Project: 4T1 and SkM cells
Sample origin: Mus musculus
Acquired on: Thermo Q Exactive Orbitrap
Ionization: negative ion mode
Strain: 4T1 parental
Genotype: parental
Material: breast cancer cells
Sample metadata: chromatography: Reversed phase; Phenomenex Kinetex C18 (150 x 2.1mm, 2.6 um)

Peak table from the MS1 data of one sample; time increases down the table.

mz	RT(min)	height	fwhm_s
442.017	0.88	1.1e4	5
164.038	0.89	2.2e4	2
149.046	0.89	1.2e4	5
158.006	0.89	6.4e3	14
271.006	0.90	9.1e4	1
248.054	0.90	8.0e4	1
151.038	0.90	1.6e4	1
226.927	0.90	1.2e4	4
223.020	0.90	1.0e4	9
222.955	0.91	6.6e4	9
202.987	0.91	5.2e4	4
188.045	0.91	4.9e4	3
153.923	0.91	4.2e4	18
176.949	0.91	4.1e4	9
197.913	0.91	3.5e4	9
176.969	0.91	3.0e4	14
150.909	0.91	2.9e4	10
217.003	0.91	2.8e4	3
303.961	0.91	2.1e4	5
89.924	0.91	2.0e4	6
302.963	0.91	1.9e4	5
190.042	0.91	1.7e4	2
119.961	0.91	1.6e4	13
204.943	0.91	1.5e4	5
250.046	0.91	1.5e4	2
210.931	0.91	1.4e4	5
130.964	0.91	1.1e4	8
178.965	0.91	1.1e4	15
90.922	0.91	1.0e4	8
327.878	0.91	9.9e3	9
160.841	0.91	9.7e3	3
152.925	0.91	9.3e3	10
232.975	0.91	8.1e3	5
172.027	0.91	8.1e3	27
91.920	0.91	8.0e3	8
424.923	0.91	7.6e3	2
279.917	0.91	7.6e3	3
267.898	0.91	7.5e3	7
152.905	0.91	7.1e3	13
281.896	0.91	6.2e3	4
289.945	0.92	4.1e4	5
288.948	0.92	3.9e4	5
198.894	0.92	3.2e4	31
266.062	0.92	3.1e4	2
267.880	0.92	2.8e4	24
209.004	0.92	2.1e4	10
212.090	0.92	2.0e4	2
106.927	0.92	2.0e4	8
357.933	0.92	1.5e4	6
211.929	0.92	1.5e4	6
356.935	0.92	1.5e4	11
229.019	0.92	1.5e4	5
155.920	0.92	1.4e4	6
218.959	0.92	1.4e4	4
198.911	0.92	1.3e4	6
334.050	0.92	1.3e4	2
344.914	0.92	1.2e4	7
278.018	0.92	1.2e4	2
199.910	0.92	1.2e4	9
156.899	0.92	1.2e4	28
210.937	0.92	1.1e4	10
187.009	0.92	1.0e4	11
224.953	0.92	8.7e3	11
328.876	0.92	8.7e3	6
403.855	0.92	7.1e3	4
164.931	0.92	7.0e3	4
304.832	0.92	6.9e3	5
126.889	0.92	6.8e3	8
108.900	0.92	6.4e3	5
194.929	0.92	6.3e3	13
247.822	0.92	6.2e3	14
118.906	0.92	5.9e3	3
151.951	0.93	2.4e4	19
196.915	0.93	2.1e4	12
162.954	0.93	1.7e4	22
156.990	0.93	1.4e4	10
290.943	0.93	1.4e4	4
264.903	0.93	1.3e4	5
238.969	0.93	1.2e4	6
161.936	0.93	1.2e4	10
314.860	0.93	1.0e4	11
266.899	0.93	7.2e3	3
178.947	0.93	5.6e3	4
303.834	0.93	5.3e3	7
131.034	0.94	3.2e4	2
212.910	0.94	1.8e4	25
213.908	0.94	1.6e4	22
130.878	0.94	1.1e4	5
148.938	0.94	8.5e3	33
144.065	0.94	7.2e3	4
104.928	0.94	6.7e3	18
217.924	0.94	6.6e3	12
214.905	0.94	8.6e3	12
442.017	0.96	1.8e4	16
318.512	0.96	1.3e4	8
313.886	0.96	8.9e3	19
280.898	0.96	7.3e3	21
186.929	0.96	7.3e3	2
196.921	0.96	6.0e3	27
426.022	0.97	6.3e4	18
